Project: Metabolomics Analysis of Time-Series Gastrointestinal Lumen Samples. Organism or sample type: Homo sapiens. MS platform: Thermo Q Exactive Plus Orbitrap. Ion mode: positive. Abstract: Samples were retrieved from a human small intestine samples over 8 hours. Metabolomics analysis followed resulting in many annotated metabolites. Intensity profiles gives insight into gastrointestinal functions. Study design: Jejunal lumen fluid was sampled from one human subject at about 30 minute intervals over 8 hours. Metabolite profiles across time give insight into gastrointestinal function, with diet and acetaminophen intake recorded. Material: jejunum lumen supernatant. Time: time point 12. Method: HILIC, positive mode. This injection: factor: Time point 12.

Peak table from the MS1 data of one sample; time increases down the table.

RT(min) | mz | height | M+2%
0.04 | 74.0965 | 2.5e6 | -
0.05 | 102.1280 | 1.1e6 | -
0.05 | 77.0387 | 1.8e6 | -
0.05 | 123.1002 | 8.1e5 | -
0.06 | 198.1813 | 2.5e5 | -
0.06 | 88.1122 | 8.7e5 | -
0.08 | 135.1018 | 7.9e5 | -
0.10 | 198.1770 | 2.5e5 | -
0.10 | 88.1122 | 8.4e5 | -
0.11 | 114.0915 | 4.3e5 | -
0.11 | 77.0386 | 1.7e6 | -
0.12 | 60.0447 | 9.2e5 | -
0.13 | 214.1450 | 4.8e5 | -
0.15 | 61.0399 | 6.2e5 | -
0.15 | 77.0386 | 1.6e6 | -
0.15 | 88.1122 | 8.9e5 | -
0.15 | 214.0359 | 3.8e5 | -
0.16 | 80.0496 | 2.7e5 | -
0.17 | 60.0447 | 9.5e5 | -
0.17 | 111.0918 | 3.3e5 | -
0.18 | 135.1017 | 7.1e5 | -
0.19 | 214.0329 | 5.8e5 | -
0.21 | 88.1122 | 9.2e5 | -
0.21 | 144.9824 | 1.2e6 | -
0.22 | 60.0447 | 9.3e5 | -
0.22 | 214.1443 | 4.8e5 | -
0.22 | 77.0387 | 1.8e6 | -
0.22 | 61.0399 | 6.0e5 | -
0.24 | 74.0965 | 2.6e6 | -
0.24 | 214.0350 | 5.5e5 | -
0.24 | 88.1122 | 8.4e5 | -
0.25 | 60.0447 | 8.4e5 | -
0.25 | 123.1003 | 7.7e5 | -
0.25 | 61.0399 | 5.8e5 | -
0.26 | 214.1484 | 5.8e5 | -
0.27 | 60.0447 | 8.1e5 | -
0.29 | 214.0301 | 4.8e5 | -
0.30 | 144.9824 | 1.1e6 | -
0.30 | 88.1122 | 8.2e5 | -
0.30 | 214.1458 | 5.5e5 | -
0.32 | 101.0792 | 5.3e5 | -
0.34 | 124.0871 | 3.0e5 | -
0.35 | 74.0965 | 2.5e6 | -
0.35 | 88.1122 | 8.8e5 | -
0.35 | 101.0792 | 5.9e5 | -
0.35 | 214.1467 | 5.4e5 | -
0.36 | 60.0447 | 8.8e5 | -
0.36 | 74.0965 | 2.5e6 | -
0.36 | 92.0370 | 3.7e5 | -
0.37 | 77.0387 | 1.8e6 | -
0.37 | 102.1279 | 1.3e6 | -
0.37 | 135.1018 | 8.2e5 | -
0.38 | 60.0447 | 8.3e5 | -
0.38 | 196.1659 | 2.6e5 | -
0.39 | 123.1000 | 8.5e5 | -
0.39 | 214.1017 | 9.3e5 | -
0.39 | 214.0292 | 3.8e5 | -
0.39 | 60.0447 | 8.0e5 | -
0.39 | 61.0399 | 6.6e5 | -
0.39 | 198.1815 | 2.5e5 | -
0.40 | 214.1435 | 3.3e5 | -
0.42 | 88.1122 | 9.2e5 | -
0.43 | 60.0447 | 8.5e5 | -
0.43 | 101.0792 | 6.2e5 | -
0.43 | 214.1491 | 5.8e5 | -
0.44 | 214.0325 | 6.4e5 | -
0.45 | 61.0399 | 6.8e5 | -
0.45 | 74.0965 | 2.6e6 | -
0.45 | 101.0793 | 5.7e5 | -
0.46 | 88.1122 | 8.7e5 | -
0.47 | 74.0965 | 2.6e6 | -
0.47 | 102.1279 | 1.4e6 | -
0.47 | 214.0354 | 5.4e5 | -
0.48 | 88.1122 | 8.4e5 | -
0.49 | 135.1017 | 7.6e5 | -
0.49 | 74.0965 | 2.6e6 | -
0.49 | 77.0386 | 1.6e6 | -
0.49 | 214.1466 | 6.0e5 | -
0.50 | 123.0999 | 8.8e5 | -
0.51 | 88.1122 | 8.7e5 | -
0.52 | 214.1457 | 5.4e5 | -
0.53 | 74.0965 | 2.5e6 | -
0.53 | 214.1496 | 4.6e5 | -
0.54 | 123.0999 | 9.2e5 | -
0.54 | 88.1122 | 8.9e5 | -
0.55 | 92.0370 | 3.4e5 | -
0.55 | 214.1021 | 1.0e6 | -
0.55 | 88.1122 | 9.0e5 | -
0.55 | 61.0399 | 6.3e5 | -
0.56 | 101.0792 | 6.3e5 | -
0.56 | 214.1449 | 4.4e5 | -
0.57 | 102.1279 | 1.4e6 | -
0.59 | 124.0871 | 3.1e5 | -
0.60 | 214.0357 | 3.6e5 | -
0.61 | 77.0387 | 1.7e6 | -
0.62 | 74.0965 | 2.6e6 | -
0.63 | 61.0399 | 5.7e5 | -
0.64 | 77.0386 | 1.6e6 | -
0.65 | 60.0447 | 8.4e5 | -
0.66 | 77.0387 | 1.6e6 | -
0.66 | 214.1442 | 4.1e5 | -
0.69 | 60.0447 | 8.7e5 | -
0.69 | 102.1279 | 1.3e6 | -
0.69 | 135.1018 | 8.5e5 | -
0.70 | 214.1444 | 4.3e5 | -
0.70 | 74.0965 | 2.5e6 | -
0.71 | 60.0447 | 8.7e5 | -
0.72 | 88.1122 | 8.6e5 | -
0.72 | 61.0399 | 5.7e5 | -
0.72 | 77.0387 | 1.7e6 | -
0.72 | 214.1022 | 1.0e6 | -
0.74 | 74.0965 | 2.6e6 | -
0.74 | 92.0370 | 2.5e5 | -
0.75 | 214.1444 | 4.3e5 | -
0.76 | 61.0399 | 5.8e5 | -
0.76 | 214.1488 | 5.8e5 | -
0.76 | 214.0293 | 3.5e5 | -
0.76 | 102.1279 | 1.5e6 | -
0.76 | 88.1122 | 8.7e5 | -
0.77 | 60.0447 | 7.9e5 | -
0.77 | 214.0353 | 3.8e5 | -
0.78 | 74.0965 | 2.5e6 | -
0.80 | 74.0965 | 2.4e6 | -
0.81 | 77.0387 | 1.8e6 | -
0.81 | 60.0447 | 1.0e6 | -
0.81 | 61.0399 | 5.8e5 | -
0.82 | 61.0399 | 5.9e5 | -
0.83 | 74.0966 | 2.3e6 | -
0.83 | 214.1453 | 5.6e5 | -
0.83 | 88.1122 | 8.3e5 | -
0.84 | 214.1495 | 4.7e5 | -
0.85 | 214.1091 | 2.7e5 | -
0.85 | 123.1003 | 7.7e5 | -
0.87 | 491.2928 | 6.7e5 | -
0.87 | 536.3511 | 2.7e5 | -
0.88 | 61.0399 | 5.6e5 | -
0.89 | 214.1473 | 5.9e5 | -
0.89 | 214.0355 | 5.4e5 | -
0.90 | 74.0965 | 2.3e6 | -
0.90 | 61.0399 | 5.2e5 | -
0.92 | 102.1279 | 1.4e6 | -
0.93 | 656.5839 | 7.8e5 | -
0.93 | 628.5523 | 7.4e5 | -
0.93 | 758.2230 | 5.7e5 | 51
0.93 | 684.6144 | 3.3e5 | -
0.94 | 610.1854 | 2.6e6 | 40
0.94 | 647.4602 | 1.5e6 | 12
0.94 | 684.2042 | 1.2e6 | -
0.94 | 685.2049 | 8.6e5 | 25
0.94 | 600.5211 | 5.4e5 | -
0.95 | 73.7153 | 2.6e5 | -
0.95 | 447.3477 | 8.8e5 | -
0.96 | 345.0611 | 8.6e5 | -
0.96 | 492.4057 | 4.4e5 | -
0.96 | 123.1168 | 4.2e5 | -
0.96 | 371.3162 | 4.0e5 | -
0.96 | 474.3795 | 3.4e5 | -
0.96 | 518.3697 | 2.9e5 | -
0.96 | 470.0761 | 2.6e5 | -
0.97 | 436.3429 | 2.4e6 | -
0.97 | 149.0236 | 1.3e6 | -
0.97 | 356.2802 | 4.0e5 | -
0.97 | 554.1770 | 3.1e5 | -
0.97 | 416.3741 | 3.0e5 | -
0.97 | 371.1018 | 3.0e5 | -
0.98 | 403.2336 | 4.1e5 | -
0.98 | 448.2911 | 2.8e5 | -
0.98 | 279.1596 | 1.4e6 | -
0.98 | 432.3692 | 6.3e5 | -
0.98 | 324.2176 | 6.0e5 | -
0.98 | 358.2958 | 3.5e5 | -
0.99 | 440.1016 | 6.6e5 | -
0.99 | 269.2480 | 6.3e5 | -
0.99 | 330.2645 | 5.7e5 | -
0.99 | 286.2746 | 2.6e5 | -
1.00 | 219.1958 | 1.4e6 | -
1.00 | 236.2224 | 9.7e5 | -
1.00 | 227.2009 | 8.4e5 | -
1.00 | 302.2331 | 8.2e5 | -
1.00 | 399.2512 | 5.3e5 | -
1.00 | 290.1968 | 4.7e5 | -
1.00 | 115.0756 | 4.5e5 | -
1.00 | 273.1703 | 3.7e5 | -
1.00 | 318.2282 | 3.1e5 | -
1.00 | 244.2277 | 3.0e5 | -
1.00 | 288.2176 | 2.5e5 | -
1.01 | 292.1760 | 1.9e6 | -
1.01 | 267.1725 | 1.7e6 | -
1.01 | 304.1761 | 1.2e6 | -
1.01 | 113.0599 | 5.9e5 | -
1.01 | 215.1279 | 5.0e5 | -
1.01 | 320.2074 | 4.9e5 | -
1.01 | 98.9844 | 4.4e5 | -
1.02 | 74.0965 | 2.2e6 | -
1.02 | 340.2489 | 6.4e5 | -
1.02 | 205.0864 | 6.1e5 | -
1.02 | 368.2800 | 5.0e5 | -
1.02 | 276.1447 | 4.8e5 | -
1.02 | 265.2170 | 4.3e5 | -
1.02 | 352.0855 | 4.1e5 | -
1.02 | 334.3321 | 3.6e5 | -
1.02 | 269.1291 | 3.4e5 | -
1.02 | 291.2323 | 3.2e5 | -
1.02 | 262.1654 | 3.0e5 | -
1.02 | 348.2751 | 3.0e5 | -
1.02 | 392.3014 | 2.8e5 | -
1.02 | 253.1804 | 2.8e5 | -
1.03 | 77.0388 | 1.5e6 | -
1.03 | 306.3009 | 1.0e6 | -
1.03 | 329.1502 | 9.9e5 | -
1.03 | 278.1604 | 8.0e5 | -
1.03 | 289.2742 | 7.9e5 | -
1.03 | 459.4162 | 6.3e5 | -
1.03 | 366.3738 | 5.2e5 | -
1.03 | 277.1288 | 3.8e5 | -
1.03 | 201.1123 | 3.4e5 | -
1.03 | 285.0435 | 2.6e5 | -
1.03 | 313.1189 | 1.8e6 | -
1.03 | 77.0386 | 1.6e6 | -
1.03 | 300.1600 | 8.6e5 | -
1.03 | 248.1497 | 8.0e5 | -
1.03 | 326.2696 | 7.4e5 | -
1.03 | 171.1018 | 4.9e5 | -
1.03 | 84.5837 | 4.7e5 | -
1.03 | 237.1855 | 4.3e5 | -
1.03 | 195.1383 | 2.6e5 | -
1.03 | 84.5853 | 2.6e5 | -
1.04 | 163.1484 | 2.4e6 | -
1.04 | 408.3091 | 2.2e6 | -
1.04 | 95.0857 | 2.0e6 | -
1.04 | 771.6469 | 1.9e6 | -
1.04 | 170.1542 | 1.7e6 | -
1.04 | 81.0700 | 1.6e6 | -
1.04 | 211.1697 | 1.6e6 | -
1.04 | 181.1590 | 1.4e6 | -
1.04 | 368.3166 | 1.3e6 | -
1.04 | 193.1591 | 1.2e6 | -
1.04 | 723.6620 | 1.1e6 | -
1.04 | 192.1513 | 1.1e6 | -
1.04 | 256.2277 | 9.9e5 | -
1.04 | 242.1755 | 9.8e5 | -
1.04 | 417.3693 | 9.6e5 | -
1.04 | 272.2226 | 9.3e5 | -
1.04 | 227.1647 | 8.9e5 | -
1.04 | 128.1072 | 8.7e5 | -
1.04 | 175.1485 | 8.1e5 | -
1.04 | 93.0700 | 7.6e5 | -
1.04 | 79.0543 | 6.8e5 | -
1.04 | 131.0858 | 6.4e5 | -
1.04 | 149.1327 | 6.3e5 | -
1.04 | 121.1014 | 5.8e5 | -
1.04 | 147.1171 | 5.7e5 | -
1.04 | 285.2179 | 5.3e5 | -
1.04 | 97.0650 | 4.6e5 | -
1.04 | 245.1755 | 4.2e5 | -
1.04 | 111.0806 | 4.0e5 | -
1.04 | 224.1649 | 3.9e5 | -
1.04 | 126.0916 | 3.8e5 | -
1.04 | 133.1014 | 3.6e5 | -
1.04 | 230.1753 | 3.5e5 | -
1.04 | 61.0464 | 3.5e5 | -
1.04 | 240.1963 | 3.4e5 | -
1.04 | 227.1281 | 3.2e5 | -
1.04 | 186.1491 | 3.1e5 | -
1.04 | 340.3220 | 3.1e5 | -
1.04 | 384.3113 | 3.0e5 | -
1.04 | 236.2013 | 2.9e5 | -
1.04 | 67.0544 | 2.9e5 | -
1.04 | 156.1387 | 2.8e5 | -
1.04 | 184.1701 | 2.7e5 | -
1.05 | 114.0916 | 1.2e6 | -
1.05 | 373.1401 | 1.0e6 | -
1.05 | 336.3268 | 9.0e5 | -
1.05 | 310.3109 | 8.9e5 | -
1.05 | 214.1804 | 8.4e5 | -
1.05 | 398.3272 | 6.2e5 | -
1.05 | 292.2853 | 6.2e5 | -
1.05 | 444.3806 | 5.7e5 | -
1.05 | 107.0705 | 5.4e5 | -
1.05 | 249.2065 | 5.0e5 | -
1.05 | 342.1012 | 4.9e5 | -
1.05 | 611.2143 | 4.7e5 | -
1.05 | 105.0701 | 4.7e5 | -
1.05 | 227.1783 | 4.3e5 | -
1.05 | 643.2406 | 4.3e5 | -
1.05 | 266.2123 | 4.2e5 | -
1.05 | 432.2964 | 3.0e5 | -
1.05 | 123.0807 | 2.9e5 | -
1.05 | 334.3110 | 2.7e5 | -
1.05 | 200.1649 | 2.6e6 | -
1.05 | 587.2866 | 2.2e6 | -
1.05 | 403.3537 | 1.7e6 | -
1.05 | 192.1387 | 1.6e6 | -
1.05 | 299.1394 | 1.6e6 | -
1.05 | 354.3374 | 1.4e6 | -
1.05 | 216.1598 | 1.3e6 | -
1.05 | 91.0544 | 9.5e5 | -
1.05 | 345.1453 | 6.3e5 | -
1.05 | 135.1170 | 5.7e5 | -
1.05 | 397.2955 | 5.6e5 | -
1.05 | 291.2533 | 5.5e5 | -
1.05 | 181.1226 | 5.4e5 | -
1.05 | 95.0493 | 4.9e5 | -
1.05 | 288.2540 | 4.8e5 | -
1.05 | 284.2952 | 4.8e5 | -
1.05 | 282.2797 | 4.4e5 | -
1.05 | 442.3535 | 4.0e5 | -
1.05 | 153.1277 | 3.8e5 | -
1.05 | 163.1121 | 3.6e5 | -
1.05 | 581.2394 | 3.6e5 | -
1.05 | 180.1385 | 3.5e5 | -
1.05 | 348.2389 | 3.5e5 | -
1.05 | 477.3543 | 3.3e5 | -
1.05 | 65.0286 | 3.3e5 | -
1.05 | 583.2559 | 2.6e5 | -
1.06 | 107.0857 | 2.0e6 | -
1.06 | 109.1014 | 1.5e6 | -
1.06 | 352.3216 | 1.2e6 | -
1.06 | 308.2801 | 1.2e6 | -
1.06 | 142.1230 | 9.0e5 | -
1.06 | 256.2639 | 8.8e5 | -
1.06 | 155.1069 | 8.7e5 | -
1.06 | 297.1240 | 8.3e5 | -
1.06 | 135.0807 | 8.0e5 | -
1.06 | 101.0793 | 6.7e5 | -
1.06 | 125.0963 | 6.6e5 | -
1.06 | 152.1073 | 5.6e5 | -
1.06 | 214.0306 | 5.0e5 | -
1.06 | 611.2871 | 5.0e5 | -
1.06 | 239.1283 | 4.6e5 | -
1.06 | 376.2700 | 4.1e5 | -
1.06 | 163.0757 | 4.0e5 | -
1.06 | 357.1451 | 3.9e5 | -
1.06 | 399.3951 | 3.6e5 | -
1.06 | 306.1916 | 3.1e5 | -
1.06 | 352.2465 | 2.9e5 | -
1.06 | 219.1957 | 2.5e5 | -
1.07 | 188.1285 | 2.2e6 | -
1.07 | 153.0913 | 1.8e6 | -
1.07 | 332.2802 | 1.6e6 | -
1.07 | 446.3121 | 8.1e5 | -
1.07 | 191.1797 | 8.1e5 | -
1.07 | 360.3116 | 4.8e5 | -
1.07 | 474.3434 | 4.3e5 | -
1.07 | 405.1664 | 4.0e5 | -
1.07 | 347.2911 | 3.7e5 | -
1.07 | 396.1119 | 3.0e5 | -
1.07 | 217.1074 | 3.0e5 | -
1.08 | 169.1226 | 1.9e6 | 29
1.08 | 469.2091 | 9.0e5 | -
1.08 | 60.0447 | 8.4e5 | -
1.08 | 151.1120 | 7.1e5 | -
1.08 | 297.2430 | 4.1e5 | -
1.08 | 421.2915 | 3.9e5 | -
1.08 | 561.2358 | 3.7e5 | -
1.08 | 179.0642 | 3.2e5 | -
1.08 | 400.3063 | 3.0e5 | -
1.09 | 274.1443 | 2.1e6 | -
1.09 | 136.0218 | 1.7e6 | -
1.09 | 320.2438 | 9.0e5 | -
1.09 | 325.2379 | 7.1e5 | -
1.09 | 348.2752 | 6.0e5 | -
1.09 | 376.3066 | 5.8e5 | -
1.09 | 235.1546 | 5.2e5 | -
1.09 | 101.0599 | 3.6e5 | -
1.09 | 295.2273 | 3.3e5 | -
1.09 | 376.0833 | 2.7e5 | -
1.09 | 502.3747 | 1.3e6 | -
1.09 | 422.3746 | 1.1e6 | -
1.09 | 200.2013 | 1.1e6 | -
1.09 | 298.2745 | 4.9e5 | -
1.09 | 343.3325 | 4.1e5 | -
1.09 | 347.1245 | 3.8e5 | -
1.09 | 415.3901 | 2.9e5 | -
1.09 | 280.2640 | 2.9e5 | -
1.09 | 217.1627 | 2.9e5 | -
1.10 | 442.1175 | 4.9e5 | -
1.10 | 227.0917 | 3.7e5 | -
1.10 | 225.1965 | 3.4e5 | -
1.10 | 304.1761 | 2.8e5 | -
1.10 | 273.1240 | 2.8e5 | -
1.11 | 224.1861 | 1.8e6 | -
1.11 | 333.1453 | 1.5e6 | -
1.11 | 131.1070 | 9.3e5 | -
1.11 | 256.2277 | 8.3e5 | -
1.11 | 73.0649 | 7.9e5 | -
1.11 | 252.2176 | 6.8e5 | -
1.11 | 335.1608 | 6.3e5 | -
1.11 | 307.1295 | 4.4e5 | -
1.11 | 346.2596 | 3.5e5 | -
1.11 | 290.1030 | 3.3e5 | -
1.11 | 82.7805 | 2.9e5 | -
1.11 | 78.7818 | 2.9e5 | -
1.11 | 378.2031 | 2.8e5 | -
1.12 | 456.1774 | 7.3e5 | -
1.12 | 180.1023 | 6.2e5 | -
1.12 | 172.1699 | 5.8e5 | -
1.12 | 546.4013 | 4.6e5 | -
1.12 | 214.1503 | 4.4e5 | -
1.12 | 124.0872 | 4.1e5 | -
